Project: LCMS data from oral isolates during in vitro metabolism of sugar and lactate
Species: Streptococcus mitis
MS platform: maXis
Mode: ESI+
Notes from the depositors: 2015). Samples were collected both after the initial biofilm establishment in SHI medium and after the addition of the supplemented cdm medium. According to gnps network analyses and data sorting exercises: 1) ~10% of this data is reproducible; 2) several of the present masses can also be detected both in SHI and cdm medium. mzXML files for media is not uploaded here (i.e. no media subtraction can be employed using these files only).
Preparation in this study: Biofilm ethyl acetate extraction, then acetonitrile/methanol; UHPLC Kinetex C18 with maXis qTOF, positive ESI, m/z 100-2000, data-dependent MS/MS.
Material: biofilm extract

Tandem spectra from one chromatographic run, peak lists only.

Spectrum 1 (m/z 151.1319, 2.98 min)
strong (>30%): 134.0966 135.1033
medium (5-30%): 110.0118 110.9741 113.9641 116.9306 117.0749 120.0829 128.0128 131.9991 133.0053 134.9426 136.0615 136.1074 151.1320
weak (<5%): 90.0655 132.0728 133.0856 137.0313 149.0172

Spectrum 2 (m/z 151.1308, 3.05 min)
strong (>30%): 134.0972 135.1027 151.1295
medium (5-30%): 94.0658 98.9137 104.0103 106.0610 107.0677 107.0841 111.0538 118.9667 119.0513 120.0814 132.0013 136.1101 142.0456
weak (<5%): 110.9699 111.0811 134.9380

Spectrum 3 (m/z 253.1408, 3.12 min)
strong (>30%): 253.1395
medium (5-30%): 104.0050 122.0118 125.9607 137.0266 159.0123 162.1308 166.1363 177.0230 190.9177 195.0954 206.0357 211.1492 213.9227 219.0264 223.0236 224.1098 226.9491 238.0917 247.0398 248.9642 251.1174

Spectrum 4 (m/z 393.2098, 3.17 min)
strong (>30%): 106.8988 149.0244 155.0857 166.9427 246.9178 254.9186 271.9457 289.9467 313.1771 321.9974 327.2397 329.0783 334.9565 349.0015 349.1863 350.9798 355.2252 358.0139 365.1092 369.9968 373.9593 393.2096

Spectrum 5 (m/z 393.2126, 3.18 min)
strong (>30%): 393.2102
medium (5-30%): 152.0154 154.9791 172.8648 188.9976 194.9980 229.9208 257.8279 268.1650 271.9719 272.9180 273.1143 291.9377 303.1784 326.9229 330.1016 330.1785 339.0007 339.0887 349.0124 373.1386 375.9541

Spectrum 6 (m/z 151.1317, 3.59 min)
strong (>30%): 135.1042 151.1297
medium (5-30%): 106.0651 122.1087 134.0966 136.1072 148.1100
weak (<5%): 106.0057 108.0812 109.0205 110.9721 120.0821 128.0218 132.0019 134.1208 137.1099 137.1641

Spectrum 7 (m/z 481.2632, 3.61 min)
strong (>30%): 481.2598
medium (5-30%): 153.0724 167.0765 251.1270 254.1789 288.9174
weak (<5%): 187.0030 193.0735 193.9989 199.1132 217.0722 225.0792 252.1289 255.0331 297.9239 333.0435 363.2180 365.0105 376.1936 393.2077 394.0408 463.0463

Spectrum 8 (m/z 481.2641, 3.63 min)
strong (>30%): 481.2584
medium (5-30%): 193.0741 221.0841 251.1267 266.0541 280.0025 322.0295 359.2350 364.8735 377.0200 390.9298 393.9656 411.3645 411.4492 422.8342 441.2998 458.1258 462.1900
weak (<5%): 298.8898 343.2130 466.0960 478.9965

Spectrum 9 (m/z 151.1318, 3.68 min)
strong (>30%): 120.0808 134.0962 135.1029
medium (5-30%): 108.0790 110.9909 117.0705 132.0013 136.1075 137.1104 137.1268 138.0909 139.0538 148.1094 151.1293
weak (<5%): 135.9477

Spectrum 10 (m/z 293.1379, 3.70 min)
strong (>30%): 293.1346
medium (5-30%): 93.9712 129.0031 154.0292 159.0991 172.1016 175.9187 183.9294 191.0249 191.1047 199.1525 208.9742 210.9091 211.0218 215.0448 218.9027 223.1960 227.9755 231.0932 253.9250 264.0226 278.0478

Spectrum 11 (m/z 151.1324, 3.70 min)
strong (>30%): 134.0960 135.1032
medium (5-30%): 94.0735 103.0593 107.0841 117.0662 120.0811 128.9828 132.0007 136.1069 136.9404 137.1114 148.0518 149.0438 151.1295

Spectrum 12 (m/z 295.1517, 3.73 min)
strong (>30%): 295.1486
medium (5-30%): 135.1183 138.0466 149.1265 151.1505 153.0872 163.1511 164.9175 208.8994 211.0623 213.1434 214.9340 215.8453 232.9333 237.1144 239.0816 247.1153 248.9171 265.2509 266.9443 279.1009 293.1356
